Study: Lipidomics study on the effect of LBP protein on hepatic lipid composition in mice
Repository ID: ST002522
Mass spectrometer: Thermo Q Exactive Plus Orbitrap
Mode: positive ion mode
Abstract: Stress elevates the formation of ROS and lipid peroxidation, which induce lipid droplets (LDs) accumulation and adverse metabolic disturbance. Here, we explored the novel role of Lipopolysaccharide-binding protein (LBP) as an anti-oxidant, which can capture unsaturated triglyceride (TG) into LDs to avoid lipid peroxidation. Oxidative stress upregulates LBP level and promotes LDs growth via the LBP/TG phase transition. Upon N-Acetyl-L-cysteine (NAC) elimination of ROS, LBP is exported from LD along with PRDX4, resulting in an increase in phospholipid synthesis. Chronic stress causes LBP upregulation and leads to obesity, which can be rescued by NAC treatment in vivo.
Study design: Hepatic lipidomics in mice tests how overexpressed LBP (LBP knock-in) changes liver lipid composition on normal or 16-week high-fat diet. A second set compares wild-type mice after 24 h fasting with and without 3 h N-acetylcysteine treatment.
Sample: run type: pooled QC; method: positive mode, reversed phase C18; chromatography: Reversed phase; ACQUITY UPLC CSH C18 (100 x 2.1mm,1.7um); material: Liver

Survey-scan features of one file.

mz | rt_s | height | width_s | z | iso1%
875.7719 | 963 | 3.2e6 | 5 | - | -
1469.0150 | 963 | 2.7e6 | 9 | - | -
919.7576 | 963 | 2.7e6 | 5 | - | -
571.4719 | 963 | 2.4e6 | 4 | - | -
663.4536 | 963 | 1.7e6 | 8 | - | -
968.8577 | 964 | 5.1e6 | 8 | - | -
1033.8993 | 964 | 4.0e6 | 5 | - | -
953.7508 | 964 | 3.7e6 | 8 | - | -
806.5682 | 964 | 3.3e6 | 12 | - | -
237.1961 | 965 | 6.0e6 | 7 | - | -
938.8019 | 965 | 4.2e6 | 9 | - | -
237.4474 | 965 | 4.1e6 | 6 | - | -
1018.8755 | 965 | 3.3e6 | 11 | 1 | 81
992.8635 | 966 | 1.3e7 | 5 | 1 | 66
927.7373 | 966 | 7.5e6 | 8 | 1 | 65
963.8110 | 966 | 4.6e6 | 5 | - | -
982.8704 | 966 | 3.0e6 | 8 | - | -
224.1958 | 967 | 1.6e7 | 6 | - | -
230.9431 | 967 | 1.6e7 | 5 | - | -
896.8512 | 967 | 1.5e7 | 4 | - | -
230.6997 | 967 | 1.4e7 | 5 | - | -
1006.8788 | 967 | 1.2e7 | 6 | 1 | 94
224.4465 | 967 | 1.0e7 | 6 | - | -
230.9505 | 967 | 9.3e6 | 5 | - | -
897.8754 | 967 | 8.7e6 | 7 | - | -
905.7556 | 967 | 8.6e6 | 6 | 1 | 59
623.5027 | 967 | 8.3e6 | 5 | - | -
625.5183 | 967 | 5.3e6 | 8 | - | -
768.7064 | 968 | 1.6e7 | 4 | 1 | 51
897.6663 | 968 | 9.2e6 | 6 | - | -
960.7988 | 969 | 1.4e7 | 4 | - | -
961.8041 | 969 | 1.4e7 | 4 | - | -
1726.4901 | 969 | 7.8e6 | 5 | - | -
521.4555 | 969 | 7.0e6 | 4 | - | -
1024.8305 | 969 | 4.8e6 | 8 | - | -
879.8190 | 969 | 2.4e6 | 7 | - | -
205.1813 | 970 | 1.5e7 | 5 | - | -
205.4322 | 970 | 8.6e6 | 4 | - | -
890.8183 | 970 | 6.3e6 | 4 | - | -
877.8005 | 970 | 2.4e6 | 11 | - | -
904.8283 | 971 | 1.4e7 | 5 | 1 | 43
211.9422 | 971 | 1.1e7 | 5 | - | -
851.7085 | 971 | 1.1e7 | 4 | - | -
523.4709 | 971 | 1.0e7 | 4 | - | -
205.1873 | 971 | 6.1e6 | 4 | - | -
205.4379 | 971 | 3.2e6 | 4 | - | -
829.7263 | 972 | 9.5e6 | 4 | - | -
602.5222 | 973 | 1.3e7 | 9 | - | -
877.7233 | 974 | 8.7e6 | 7 | 1 | 85
881.7553 | 975 | 1.2e7 | 5 | 1 | 74
873.2225 | 975 | 5.1e6 | 6 | - | -
872.2946 | 975 | 4.4e6 | 10 | - | -
218.9417 | 975 | 2.3e6 | 4 | - | -
224.9503 | 976 | 1.2e7 | 7 | - | -
899.8703 | 976 | 9.7e6 | 3 | - | -
914.8056 | 976 | 3.4e6 | 5 | - | -
899.6818 | 976 | 1.3e7 | 8 | - | -
968.8615 | 976 | 1.2e7 | 11 | 1 | 86
903.8071 | 976 | 8.0e6 | 9 | - | -
899.2966 | 976 | 4.4e6 | 6 | - | -
269.2259 | 977 | 9.5e6 | 5 | - | -
301.2325 | 977 | 5.9e6 | 21 | - | -
1780.5354 | 977 | 3.9e6 | 7 | - | -
230.6997 | 979 | 1.5e7 | 5 | - | -
1006.8778 | 979 | 1.3e7 | 5 | 1 | 94
224.1888 | 979 | 1.2e7 | 5 | - | -
980.8601 | 979 | 9.3e6 | 3 | 1 | 77
230.9505 | 979 | 9.0e6 | 6 | - | -
224.4399 | 979 | 8.1e6 | 6 | - | -
927.7427 | 979 | 7.7e6 | 5 | 1 | 55
623.5030 | 979 | 7.5e6 | 7 | - | -
993.8663 | 979 | 7.4e6 | 4 | - | -
992.8612 | 979 | 7.3e6 | 5 | - | -
224.1954 | 979 | 5.5e6 | 6 | - | -
224.4463 | 979 | 4.8e6 | 4 | - | -
237.2035 | 979 | 3.5e6 | 8 | - | -
1033.9001 | 979 | 3.1e6 | 4 | - | -
301.2232 | 980 | 1.1e7 | 14 | - | -
551.5022 | 980 | 1.0e7 | 5 | - | -
237.1964 | 980 | 6.4e6 | 8 | - | -
237.4475 | 980 | 4.6e6 | 8 | - | -
1752.5044 | 980 | 4.6e6 | 4 | - | -
215.1891 | 984 | 7.1e6 | 3 | - | -
916.8317 | 984 | 3.7e6 | 5 | - | -
1034.9090 | 985 | 5.2e6 | 4 | 1 | 69
237.9514 | 985 | 4.8e6 | 6 | - | -
1020.8944 | 985 | 3.9e6 | 5 | - | -
955.7705 | 985 | 3.6e6 | 6 | - | -
589.5187 | 985 | 3.5e6 | 5 | - | -
1008.8933 | 986 | 1.5e7 | 6 | 1 | 70
1000.8306 | 986 | 1.3e7 | 9 | 1 | 61
237.7003 | 986 | 7.9e6 | 8 | - | -
221.6932 | 986 | 4.7e6 | 6 | - | -
221.9443 | 986 | 2.4e6 | 5 | - | -
231.4472 | 987 | 1.5e7 | 7 | - | -
231.2038 | 987 | 9.6e6 | 8 | - | -
907.7732 | 987 | 7.8e6 | 5 | 1 | 71
231.4545 | 987 | 6.6e6 | 9 | - | -
651.5341 | 987 | 5.2e6 | 4 | - | -
1779.5310 | 987 | 5.1e6 | 6 | - | -
